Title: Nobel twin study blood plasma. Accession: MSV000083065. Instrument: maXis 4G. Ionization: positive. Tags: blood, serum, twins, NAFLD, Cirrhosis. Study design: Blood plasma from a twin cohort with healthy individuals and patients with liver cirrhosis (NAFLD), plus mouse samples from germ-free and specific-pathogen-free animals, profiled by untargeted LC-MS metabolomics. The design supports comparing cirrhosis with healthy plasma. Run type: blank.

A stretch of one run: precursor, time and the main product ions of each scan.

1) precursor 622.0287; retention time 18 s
mz 212.9146 height 4,
mz 227.9256 height 4,
mz 229.9218 height 4,
mz 245.9349 height 4,
mz 287.9440 height 4,
mz 331.9542 height 5,
mz 413.9734 height 4,
mz 477.9904 height 5,
mz 540.0095 height 14,
mz 622.0280 height 100

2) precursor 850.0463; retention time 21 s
mz 245.9394 height 6,
mz 246.9206 height 6,
mz 319.9369 height 8,
mz 411.9329 height 5,
mz 563.9128 height 5,
mz 583.9815 height 5,
mz 675.9885 height 11,
mz 808.0002 height 100,
mz 808.9936 height 10,
mz 850.0490 height 30

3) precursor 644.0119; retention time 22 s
mz 306.9038 height 10,
mz 343.1670 height 17,
mz 346.9067 height 13,
mz 438.9745 height 15,
mz 439.0239 height 11,
mz 462.9378 height 19,
mz 493.9827 height 18,
mz 498.1577 height 13,
mz 521.8143 height 13,
mz 644.0052 height 100

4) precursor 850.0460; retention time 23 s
mz 227.9268 height 8,
mz 228.9097 height 8,
mz 245.9347 height 8,
mz 265.1864 height 5,
mz 368.9974 height 5,
mz 635.9592 height 8,
mz 675.9791 height 8,
mz 808.0037 height 100,
mz 808.9974 height 23,
mz 850.0512 height 26

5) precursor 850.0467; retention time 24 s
mz 166.0497 height 6,
mz 247.9353 height 12,
mz 248.9176 height 8,
mz 319.9286 height 6,
mz 471.9674 height 5,
mz 675.9803 height 12,
mz 694.0168 height 5,
mz 808.0073 height 100,
mz 809.0027 height 11,
mz 809.9991 height 9

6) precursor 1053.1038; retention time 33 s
mz 128.9341 height 4,
mz 129.0500 height 22,
mz 254.9723 height 6,
mz 545.9685 height 6,
mz 565.9720 height 6,
mz 566.9677 height 5,
mz 789.9897 height 5,
mz 922.0140 height 100,
mz 923.0094 height 22

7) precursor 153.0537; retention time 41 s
mz 95.0836 height 10,
mz 97.0068 height 7,
mz 116.9753 height 10,
mz 118.9492 height 15,
mz 124.9885 height 9,
mz 133.9284 height 7,
mz 134.0934 height 9,
mz 140.0405 height 14,
mz 148.9705 height 9,
mz 153.0570 height 100

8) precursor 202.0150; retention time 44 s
mz 84.9603 height 31,
mz 118.9449 height 21,
mz 141.9586 height 100,
mz 142.9804 height 9,
mz 145.0632 height 24,
mz 146.0682 height 9,
mz 159.9682 height 69,
mz 162.0121 height 14,
mz 177.9792 height 21,
mz 179.0026 height 19

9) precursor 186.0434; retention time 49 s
mz 84.9590 height 100,
mz 84.9768 height 17,
mz 97.9679 height 14,
mz 120.9754 height 14,
mz 125.9850 height 29,
mz 143.9567 height 28,
mz 144.9553 height 18,
mz 159.9670 height 24,
mz 167.0072 height 13,
mz 181.9463 height 27

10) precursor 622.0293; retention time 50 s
mz 227.9279 height 5,
mz 248.9148 height 6,
mz 290.9230 height 5,
mz 393.9704 height 6,
mz 413.9718 height 5,
mz 475.9811 height 6,
mz 477.9863 height 6,
mz 540.0056 height 10,
mz 558.0171 height 6,
mz 622.0283 height 100

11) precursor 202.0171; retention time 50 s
mz 98.1029 height 25,
mz 113.9649 height 57,
mz 118.9410 height 57,
mz 133.9553 height 19,
mz 136.9994 height 25,
mz 141.9584 height 100,
mz 143.0008 height 28,
mz 145.0670 height 25,
mz 159.9685 height 66,
mz 179.0026 height 33

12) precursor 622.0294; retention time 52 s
mz 243.9536 height 4,
mz 245.9350 height 3,
mz 269.9368 height 4,
mz 274.9344 height 4,
mz 289.9407 height 4,
mz 331.9512 height 7,
mz 413.9703 height 4,
mz 540.0081 height 10,
mz 558.0142 height 4,
mz 622.0303 height 100

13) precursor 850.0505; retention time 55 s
mz 82.9456 height 11,
mz 139.0337 height 11,
mz 230.9252 height 16,
mz 299.9396 height 23,
mz 319.9287 height 10,
mz 451.9593 height 11,
mz 675.9758 height 26,
mz 808.0006 height 100,
mz 808.9978 height 27,
mz 850.0524 height 14

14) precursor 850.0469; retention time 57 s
mz 175.9959 height 9,
mz 243.9546 height 9,
mz 245.9366 height 11,
mz 248.9195 height 18,
mz 299.9233 height 19,
mz 676.9847 height 9,
mz 677.9837 height 8,
mz 807.9960 height 100,
mz 809.0156 height 20,
mz 850.0465 height 25

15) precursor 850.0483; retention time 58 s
mz 184.9835 height 8,
mz 228.9105 height 11,
mz 242.2814 height 6,
mz 245.9323 height 11,
mz 320.9182 height 12,
mz 562.7613 height 10,
mz 626.6369 height 8,
mz 675.9666 height 12,
mz 808.0023 height 100,
mz 850.0418 height 8

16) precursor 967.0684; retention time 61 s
mz 229.9189 height 9,
mz 236.9566 height 8,
mz 319.1994 height 16,
mz 429.0803 height 10,
mz 433.9298 height 10,
mz 538.8239 height 9,
mz 677.9666 height 22,
mz 908.2904 height 10,
mz 922.0080 height 100,
mz 923.0067 height 20

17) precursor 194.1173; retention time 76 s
mz 113.9680 height 7,
mz 117.0365 height 9,
mz 118.0881 height 7,
mz 132.0799 height 7,
mz 135.0450 height 22,
mz 162.9693 height 8,
mz 163.9078 height 6,
mz 170.0822 height 7,
mz 175.0464 height 8,
mz 194.1193 height 100

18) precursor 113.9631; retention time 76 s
mz 90.9479 height 14,
mz 95.0497 height 7,
mz 113.9640 height 100

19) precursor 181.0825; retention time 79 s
mz 97.9681 height 19,
mz 100.9437 height 14,
mz 123.0423 height 35,
mz 130.9633 height 13,
mz 139.9700 height 13,
mz 141.9574 height 84,
mz 145.0539 height 13,
mz 159.9673 height 100,
mz 177.9844 height 20,
mz 181.0818 height 88

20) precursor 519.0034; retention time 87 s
mz 193.8348 height 19,
mz 205.0947 height 15,
mz 222.0123 height 14,
mz 288.0190 height 15,
mz 391.9767 height 14,
mz 413.0380 height 14,
mz 431.9742 height 15,
mz 451.4978 height 27,
mz 498.4924 height 54,
mz 507.4932 height 100

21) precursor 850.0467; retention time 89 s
mz 165.9433 height 10,
mz 167.9412 height 13,
mz 236.9553 height 9,
mz 249.0588 height 9,
mz 543.9632 height 8,
mz 675.9745 height 17,
mz 677.9731 height 10,
mz 807.9933 height 100,
mz 809.0143 height 39,
mz 850.0472 height 12

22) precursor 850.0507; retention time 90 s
mz 170.9830 height 7,
mz 175.9887 height 17,
mz 207.9094 height 8,
mz 227.9231 height 10,
mz 245.9370 height 6,
mz 680.8025 height 7,
mz 808.0026 height 100,
mz 808.9875 height 24,
mz 809.9941 height 8,
mz 850.0511 height 14

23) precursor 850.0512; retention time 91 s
mz 245.9319 height 8,
mz 248.9175 height 10,
mz 321.9099 height 8,
mz 543.9545 height 14,
mz 567.9011 height 8,
mz 675.9770 height 11,
mz 808.0053 height 100,
mz 808.1096 height 9,
mz 809.0203 height 24,
mz 850.0516 height 18

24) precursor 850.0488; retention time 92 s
mz 80.9483 height 8,
mz 230.9248 height 11,
mz 231.0724 height 9,
mz 357.9458 height 13,
mz 503.9292 height 10,
mz 563.9682 height 10,
mz 808.0052 height 100,
mz 809.0096 height 15,
mz 810.9949 height 14,
mz 850.0542 height 19

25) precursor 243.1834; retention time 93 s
mz 102.0906 height 49,
mz 130.9964 height 17,
mz 145.0499 height 19,
mz 147.9903 height 16,
mz 161.0126 height 20,
mz 193.1381 height 59,
mz 202.1087 height 22,
mz 220.9855 height 17,
mz 224.1394 height 19,
mz 243.1802 height 100

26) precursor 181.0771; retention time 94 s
mz 97.9689 height 27,
mz 113.9641 height 13,
mz 124.0511 height 50,
mz 130.8765 height 14,
mz 131.9725 height 18,
mz 139.1208 height 12,
mz 141.9576 height 39,
mz 159.9703 height 50,
mz 177.9772 height 9,
mz 181.0745 height 100

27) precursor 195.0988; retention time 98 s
mz 98.9885 height 5,
mz 109.0669 height 9,
mz 126.0069 height 7,
mz 133.0920 height 8,
mz 135.0428 height 35,
mz 157.0033 height 5,
mz 166.1526 height 7,
mz 177.0490 height 9,
mz 179.1442 height 7,
mz 195.1011 height 100

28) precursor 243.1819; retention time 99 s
mz 89.0608 height 15,
mz 123.1085 height 17,
mz 123.1253 height 17,
mz 161.0023 height 22,
mz 186.9861 height 16,
mz 197.1900 height 24,
mz 201.0292 height 20,
mz 201.9827 height 23,
mz 233.2149 height 15,
mz 243.1842 height 100

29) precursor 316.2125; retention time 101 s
mz 102.0906 height 14,
mz 124.1208 height 16,
mz 159.0664 height 14,
mz 176.0911 height 15,
mz 178.9221 height 9,
mz 216.1247 height 48,
mz 252.0019 height 7,
mz 267.0069 height 7,
mz 282.3062 height 7,
mz 316.2149 height 100

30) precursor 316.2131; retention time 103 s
mz 102.0899 height 65,
mz 123.1169 height 35,
mz 169.0467 height 18,
mz 211.0938 height 18,
mz 224.1055 height 25,
mz 227.1181 height 30,
mz 237.0714 height 18,
mz 272.9302 height 18,
mz 314.1003 height 21,
mz 316.2154 height 100
